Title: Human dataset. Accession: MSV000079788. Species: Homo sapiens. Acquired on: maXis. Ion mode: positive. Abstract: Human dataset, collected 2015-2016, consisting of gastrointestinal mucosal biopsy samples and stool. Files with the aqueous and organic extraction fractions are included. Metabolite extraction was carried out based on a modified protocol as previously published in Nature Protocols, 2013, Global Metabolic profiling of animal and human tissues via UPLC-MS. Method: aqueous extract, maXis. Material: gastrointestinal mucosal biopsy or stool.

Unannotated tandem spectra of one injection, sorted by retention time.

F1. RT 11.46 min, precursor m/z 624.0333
strong (>30%): 622.029
medium (5-30%): 393.971 475.990 477.987 540.006 558.014
weak (<5%): 269.935 331.953 351.960 413.975 415.973 455.984 457.981 541.012 624.032

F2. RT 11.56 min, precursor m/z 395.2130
strong (>30%): 116.971 130.999 140.993 142.998 153.014 156.978 158.992 170.991 173.006 174.986 176.984 181.049 184.981 185.006 189.003 195.064 198.997 199.022

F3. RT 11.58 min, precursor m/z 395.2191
strong (>30%): 156.977 158.994 170.994 173.009 174.988 176.985 181.050 183.048 184.987 185.009 189.003 199.008 199.022 313.165 349.187 367.197
medium (5-30%): 160.992 203.024

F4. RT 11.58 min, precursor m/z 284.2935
strong (>30%): 284.291
medium (5-30%): 91.051 109.102 112.079 121.103 135.111 143.083 145.105 149.043 154.939 159.115 171.118 173.099 215.890 220.220 228.898 234.823 269.221

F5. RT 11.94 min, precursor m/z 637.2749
strong (>30%): 337.009 393.066 525.152 581.215 582.219 637.277
medium (5-30%): 147.107 163.011 239.025 240.034 359.188 379.273 469.093 471.109 526.140 526.174 583.226 584.224

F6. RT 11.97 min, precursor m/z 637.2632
strong (>30%): 337.002 393.062 525.147 581.204 582.207 637.262
medium (5-30%): 147.107 189.153 239.031 260.978 338.007 394.065 469.087 526.152 583.209
weak (<5%): 411.070 470.087 527.147

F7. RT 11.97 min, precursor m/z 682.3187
strong (>30%): 581.210 582.208 637.262 638.272
medium (5-30%): 190.158 213.035 298.971 305.245 335.149 337.004 337.033 383.208 393.063 469.172 525.144 583.196 639.278 661.285

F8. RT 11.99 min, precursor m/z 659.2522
strong (>30%): 659.249
medium (5-30%): 103.969 142.005 169.017 184.997 188.987 261.162 274.927 291.021 335.121 357.178 379.275 382.888 396.021 540.877 616.135 617.141 639.245

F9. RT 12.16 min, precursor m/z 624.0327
strong (>30%): 622.029
medium (5-30%): 477.991 540.005 558.016
weak (<5%): 331.953 351.957 393.971 413.977 415.973 455.989 475.991 541.011 624.033

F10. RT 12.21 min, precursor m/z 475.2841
strong (>30%): 251.045 307.110 308.114 341.307 363.171 475.285
medium (5-30%): 134.982 147.117 169.022 209.017 260.973 305.870 342.307 364.181 365.169 381.293 419.231 473.272

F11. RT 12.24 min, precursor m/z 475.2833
strong (>30%): 251.046 252.053 307.106 363.174 475.280
medium (5-30%): 113.000 134.979 168.951 169.026 222.128 271.000 338.952 341.305 342.308 364.179 365.177 378.358 473.255

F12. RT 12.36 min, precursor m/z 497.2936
strong (>30%): 169.029 441.231 497.295
medium (5-30%): 113.005 115.963 156.971 214.158 236.118 236.916 268.954 309.137 310.137 329.033 365.190 374.235 442.241 443.249 465.240

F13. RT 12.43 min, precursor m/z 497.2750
strong (>30%): 497.273
medium (5-30%): 91.055 112.999 115.966 123.117 127.076 150.133 156.965 169.026 181.917 184.077 229.038 300.958 341.303 386.155 441.210 466.230 495.236

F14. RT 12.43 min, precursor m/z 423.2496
strong (>30%): 145.016 156.980 158.995 160.992 170.994 173.010 174.990 176.988 179.008 184.985 185.006 187.005 187.024 189.005 191.020 195.065 199.025 341.201

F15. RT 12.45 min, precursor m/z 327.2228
strong (>30%): 109.097 285.271 327.223
medium (5-30%): 103.073 105.037 135.114 136.068 145.098 149.116 155.145 191.180 215.202 215.891 231.856 233.892 256.251 265.249 286.269

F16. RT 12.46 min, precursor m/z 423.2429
strong (>30%): 116.973 131.001 142.993 156.976 158.996 170.991 173.007 174.988 176.983 181.053 185.007 187.015 189.000 190.998 195.067 199.022 341.194 359.202

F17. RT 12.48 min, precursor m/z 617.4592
strong (>30%): 393.968 539.997 615.444 617.460
medium (5-30%): 210.960 247.965 274.922 289.933 334.245 353.939 391.961 415.957 455.975 473.322 477.981 558.002 599.288 615.560

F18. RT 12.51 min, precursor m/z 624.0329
strong (>30%): 622.030
medium (5-30%): 477.990 540.006
weak (<5%): 393.970 413.977 415.973 455.988 475.992 541.006 558.017 624.037

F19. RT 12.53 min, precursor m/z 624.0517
strong (>30%): 622.045
medium (5-30%): 478.002 540.019 558.032
weak (<5%): 331.962 393.980 413.988 415.983 455.998 476.006 541.020 624.046

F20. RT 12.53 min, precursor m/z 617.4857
strong (>30%): 540.017 617.487
medium (5-30%): 142.143 161.136 311.963 314.969 336.899 339.260 373.957 393.975 413.988 415.978 416.970 476.005 478.004 479.213 558.027 615.467

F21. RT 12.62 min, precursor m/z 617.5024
strong (>30%): 289.952 393.982 455.998 476.022 478.018 540.030 558.046 617.502
medium (5-30%): 199.010 208.974 292.940 293.215 337.248 339.265 407.293 413.990 415.988 615.488

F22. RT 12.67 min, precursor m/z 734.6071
strong (>30%): 184.083
medium (5-30%): 104.107 137.051 140.076 156.966 171.978 185.080 223.109 321.259 341.219 351.257 419.405 435.179 574.582 605.198 611.021 690.385 732.539

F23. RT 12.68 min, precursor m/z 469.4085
strong (>30%): 341.320 469.406
medium (5-30%): 50.958 147.088 151.151 173.127 187.030 195.082 198.073 207.118 218.046 238.153 247.207 291.165 317.978 326.313 339.295 466.564

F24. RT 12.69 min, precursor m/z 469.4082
strong (>30%): 169.031 469.411
medium (5-30%): 170.033 182.104 189.030 190.084 193.028 204.043 207.026 217.020 238.076 244.045 245.052 291.220 341.320 342.327 383.794 467.303

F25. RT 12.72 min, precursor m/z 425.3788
strong (>30%): 131.003 159.001 173.020 425.379
medium (5-30%): 116.977 157.044 169.034 174.999 176.995 177.009 181.054 186.991 191.032 199.040 215.076 238.855 301.177 359.233

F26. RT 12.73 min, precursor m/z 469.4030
strong (>30%): 341.328 469.409
medium (5-30%): 113.006 132.999 133.107 134.982 169.036 173.018 174.994 177.177 203.027 209.021 223.114 231.191 274.992 342.332 371.765 451.234

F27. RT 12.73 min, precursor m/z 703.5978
strong (>30%): 184.083
medium (5-30%): 155.012 166.121 171.001 185.087 202.034 225.126 236.254 264.963 266.310 271.221 277.225 313.282 339.330 356.236 392.045 418.952 494.862

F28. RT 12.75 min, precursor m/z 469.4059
strong (>30%): 469.404
medium (5-30%): 113.006 160.998 169.034 177.996 184.998 185.025 232.241 250.281 251.837 278.053 303.292 331.180 341.320 342.319 354.029 385.234 398.768

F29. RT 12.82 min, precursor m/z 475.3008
strong (>30%): 251.054 252.059 307.120 341.320 363.182 475.298
medium (5-30%): 113.003 125.146 162.029 188.994 216.829 221.203 341.217 342.308 364.183 365.193 419.251 473.305

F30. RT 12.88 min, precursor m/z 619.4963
strong (>30%): 477.997 540.015 558.023
medium (5-30%): 204.978 247.936 269.940 331.959 351.967 353.964 354.948 393.978 413.981 415.979 455.996 476.001 478.994 541.012 619.500
